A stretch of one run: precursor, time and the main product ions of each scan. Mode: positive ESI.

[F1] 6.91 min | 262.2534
123.079:8 125.080:4 129.072:5 134.096:11 135.104:4 137.120:5 145.103:5 149.134:4 150.106:5 157.102:4 159.002:4 173.132:8 205.160:3 219.138:10 243.096:3 243.196:3 260.164:4 260.226:3 262.254:100

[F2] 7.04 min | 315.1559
73.943:10 79.984:8 105.034:27 149.060:100 150.064:18 151.110:10 165.122:6 187.109:7 207.184:8 235.166:6 239.125:6 259.094:12 273.225:6 281.697:8 296.296:7 299.133:6 299.197:19 300.208:10 303.191:8 313.150:11 313.185:12 313.225:12 313.252:14 313.325:10 315.156:22

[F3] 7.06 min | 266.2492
105.070:6 109.102:7 124.075:12 135.085:15 135.117:6 137.141:8 138.092:13 138.135:8 147.114:7 151.006:8 165.136:7 184.965:8 209.154:10 209.191:7 209.872:8 210.159:8 211.127:6 213.139:12 220.183:6 229.195:12 246.179:8 247.203:13 248.174:6 249.180:9 249.222:9 250.156:8 264.231:47 266.248:100

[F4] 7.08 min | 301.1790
82.911:3 107.050:2 128.148:3 135.080:2 137.101:3 145.101:2 163.104:3 163.148:2 169.089:2 185.874:3 189.053:2 249.077:3 261.075:2 265.222:3 279.088:7 280.089:2 281.165:2 284.179:3 285.189:2 294.158:2 297.100:5 299.159:11 299.310:3 301.177:100

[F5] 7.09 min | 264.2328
46.948:7 94.063:9 108.091:14 109.095:5 112.076:5 122.099:8 124.077:11 126.090:8 137.056:5 138.086:6 149.106:6 149.128:9 151.148:7 153.054:6 154.127:6 175.156:7 179.001:7 182.127:7 199.151:6 203.140:5 211.148:7 219.169:9 227.181:5 234.225:9 246.221:7 250.147:5 262.255:18 264.232:100

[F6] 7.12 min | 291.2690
136.082:4 145.097:9 147.042:6 148.109:4 149.069:6 150.104:5 159.113:4 161.046:6 163.112:5 191.154:5 197.127:6 205.169:4 231.148:4 231.175:4 233.117:6 233.152:4 261.075:4 273.184:4 275.132:5 277.096:6 289.141:6 289.176:22 289.211:8 289.257:4 289.286:6 291.267:100

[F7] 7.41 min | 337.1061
109.067:5 143.090:3 148.117:5 157.097:4 222.091:5 271.134:3 271.167:4 280.247:5 320.294:8 322.302:3 335.136:6 335.178:10 335.224:4 335.295:6 337.104:100

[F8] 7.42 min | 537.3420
123.125:8 199.099:6 221.120:10 223.101:5 251.097:5 251.197:6 261.101:6 269.199:8 277.134:7 279.124:5 281.248:7 307.094:5 309.143:5 315.192:7 315.223:7 316.200:9 329.169:7 333.166:8 347.181:8 425.219:7 498.508:6 535.147:5 535.419:10 537.339:100

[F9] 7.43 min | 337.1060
143.084:5 147.101:14 161.100:5 179.051:6 186.154:6 194.156:7 220.064:5 222.115:6 251.137:6 279.143:4 292.260:5 293.175:8 295.723:6 317.212:7 319.202:5 320.294:4 334.175:6 335.128:7 335.179:7 335.219:11 335.260:6 335.290:4 337.105:100

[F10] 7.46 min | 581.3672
149.057:6 181.093:6 195.110:5 215.085:6 243.122:9 265.079:4 268.184:5 299.026:6 299.194:5 301.139:10 301.215:4 303.191:4 303.229:8 313.363:6 315.192:8 317.183:4 319.214:10 321.205:4 327.087:7 333.174:4 337.104:15 365.141:6 367.185:4 469.233:6 552.016:5 578.407:5 581.365:100

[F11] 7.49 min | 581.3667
143.073:4 149.060:4 157.046:4 209.114:3 235.171:12 265.219:4 271.138:3 275.130:3 279.227:3 289.210:4 292.167:4 301.189:3 305.215:4 313.143:5 324.208:4 333.169:5 337.107:6 347.173:5 351.139:8 352.135:3 356.253:4 365.137:5 369.150:3 374.695:5 451.266:4 519.305:3 579.449:3 581.366:100

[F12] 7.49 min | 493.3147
140.082:4 155.067:5 156.080:5 179.108:7 184.073:11 224.092:4 235.170:63 236.171:11 239.153:5 242.142:4 257.150:99 258.152:16 259.123:6 259.161:7 261.149:6 267.090:5 275.160:24 276.165:5 311.675:4 353.226:6 375.745:4 380.290:4 387.736:4 419.176:4 445.261:4 455.112:4 477.283:4 493.312:100

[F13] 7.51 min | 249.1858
105.071:2 107.049:1 116.066:3 133.062:3 137.058:4 137.100:3 138.063:2 149.098:5 163.018:2 165.130:3 177.135:2 179.144:2 191.140:1 193.123:25 193.155:3 194.127:4 221.198:2 230.160:2 231.185:2 233.164:2 238.947:2 247.166:7 247.201:2 249.185:100

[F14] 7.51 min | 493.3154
142.063:4 155.070:5 157.080:4 179.108:4 181.113:4 184.078:3 199.090:4 200.102:6 222.136:4 235.169:37 236.176:7 238.146:3 241.252:3 249.134:5 257.151:40 258.152:4 259.150:6 266.252:3 269.202:3 275.167:10 281.243:11 295.183:4 301.132:5 301.169:3 380.299:3 382.241:3 490.349:4 493.313:100

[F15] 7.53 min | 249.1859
107.073:4 122.074:4 133.061:7 135.079:3 136.083:5 136.118:4 137.058:12 137.106:4 149.001:4 150.132:4 159.080:3 163.114:4 176.109:4 177.131:4 190.099:3 193.124:23 194.064:4 194.128:6 205.034:4 216.095:4 231.181:3 234.189:3 247.170:8 247.203:3 247.230:4 249.185:100

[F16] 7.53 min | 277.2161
109.101:12 145.101:8 147.090:6 149.024:100 150.025:9 161.097:22 163.150:6 173.096:8 175.109:9 180.105:7 184.116:6 187.053:6 190.134:7 192.149:6 203.106:16 204.110:15 221.118:14 229.064:7 235.172:10 237.180:8 245.103:7 259.209:9 261.193:8 267.130:7 275.123:7 275.164:29 275.194:19 277.216:18

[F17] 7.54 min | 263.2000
97.100:30 108.079:27 121.099:31 122.099:22 124.075:25 132.081:26 157.100:31 163.114:22 176.215:29 179.152:33 186.080:31 209.119:64 221.019:35 238.215:30 245.186:29 250.157:46 261.111:39 261.146:30 261.188:47 263.197:100

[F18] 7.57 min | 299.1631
107.083:3 119.081:4 125.092:2 155.084:2 159.123:3 170.189:2 179.992:3 188.047:3 193.165:2 221.051:3 232.120:2 244.163:2 251.202:3 257.152:8 257.189:2 258.150:3 262.238:3 275.152:2 282.283:3 283.268:2 287.707:2 293.181:3 296.223:2 297.113:2 297.187:4 297.236:2 297.293:2 299.162:100

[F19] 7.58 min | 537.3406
97.103:2 142.059:2 161.090:2 163.112:2 165.091:2 170.090:2 185.086:2 221.118:4 223.243:2 237.222:2 260.245:2 261.109:9 261.181:2 263.203:3 270.206:2 277.179:3 278.187:2 279.200:2 287.147:3 299.163:3 301.137:10 317.203:2 357.297:2 439.330:2 457.300:2 503.244:3 535.341:3 537.340:100

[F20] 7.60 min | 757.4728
175.155:8 231.005:7 279.224:5 317.205:7 333.175:6 365.139:21 391.081:7 393.146:5 421.229:5 442.194:8 449.235:6 757.472:100

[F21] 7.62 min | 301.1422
91.051:3 128.107:4 245.069:5 245.094:3 258.246:4 261.197:5 267.192:5 280.180:5 282.278:7 299.117:3 299.162:36 299.199:8 301.142:100

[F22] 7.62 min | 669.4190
207.061:2 216.186:2 303.146:2 317.206:3 333.161:2 337.103:2 347.213:1 353.206:2 359.211:2 376.159:2 391.279:2 393.208:2 409.240:2 419.222:2 482.856:2 537.213:1 652.322:3 666.477:2 666.564:2 669.418:100

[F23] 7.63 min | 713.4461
233.183:2 243.158:2 361.236:4 365.138:4 375.336:3 389.236:2 396.084:3 417.286:2 421.227:3 437.205:2 693.476:2 709.486:5 710.506:2 711.410:2 713.444:100

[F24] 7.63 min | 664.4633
122.081:11 133.084:20 135.120:11 147.079:12 165.096:9 165.130:11 233.193:19 234.190:9 277.214:15 301.143:10 327.196:7 333.160:9 337.085:8 337.117:15 352.241:8 365.135:14 371.161:11 377.211:8 389.233:9 407.228:9 452.208:11 471.172:11 498.797:12 605.300:8 647.425:19 648.433:8 661.413:7 664.463:100

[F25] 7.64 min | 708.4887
233.190:40 320.127:29 365.137:78 366.136:22 393.234:21 398.174:21 469.257:42 691.469:21 693.469:25 708.486:100

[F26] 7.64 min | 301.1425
67.883:5 95.087:7 100.003:5 132.058:5 160.079:3 163.024:3 170.195:5 171.113:5 183.110:6 189.049:4 201.123:5 212.249:4 215.785:5 253.115:3 255.111:5 259.081:5 267.178:5 267.208:7 268.185:4 282.282:9 283.211:3 285.193:4 299.162:24 299.198:5 299.232:3 301.142:100

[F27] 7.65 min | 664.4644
125.097:22 133.090:22 147.081:19 177.107:19 177.136:26 233.193:27 234.192:16 243.123:16 265.156:23 277.212:27 315.209:18 337.103:56 365.133:60 366.130:16 371.165:29 393.212:15 581.370:16 647.435:37 648.445:28 661.454:15 661.635:25 664.463:100

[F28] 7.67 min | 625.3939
105.032:1 126.029:2 142.059:2 171.099:2 205.125:2 300.084:1 301.145:2 302.138:1 315.233:1 317.212:1 333.165:2 337.102:1 338.105:2 347.177:1 353.170:1 357.198:2 365.136:7 366.143:3 367.141:2 375.200:1 500.304:2 571.701:2 585.166:2 605.445:2 606.445:2 622.446:1 623.454:2 625.391:100

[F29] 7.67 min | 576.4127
118.085:8 133.101:8 135.079:8 135.117:13 149.096:8 151.099:9 165.092:13 184.072:10 209.118:8 233.188:23 233.229:8 273.161:9 277.214:17 281.178:8 295.080:9 295.219:13 301.140:37 321.246:8 365.141:14 366.143:12 427.674:9 447.256:16 515.360:10 559.381:69 560.384:39 561.385:10 570.301:8 576.410:100

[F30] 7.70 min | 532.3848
121.065:11 133.088:12 163.107:18 165.086:13 177.114:11 221.129:10 222.130:15 233.192:11 235.168:23 236.200:14 248.202:14 266.248:11 281.248:13 283.263:11 289.010:17 299.155:12 301.140:47 315.154:14 321.240:10 389.317:14 403.229:11 477.205:14 515.354:57 516.362:39 517.362:16 521.389:14 530.342:11 532.384:100

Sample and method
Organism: Cyanobacteria
Acquired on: maXis
Preparation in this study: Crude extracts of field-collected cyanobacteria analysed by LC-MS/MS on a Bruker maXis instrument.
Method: maXis LC-MS/MS
Material: field-collected marine cyanobacteria crude extract
Study: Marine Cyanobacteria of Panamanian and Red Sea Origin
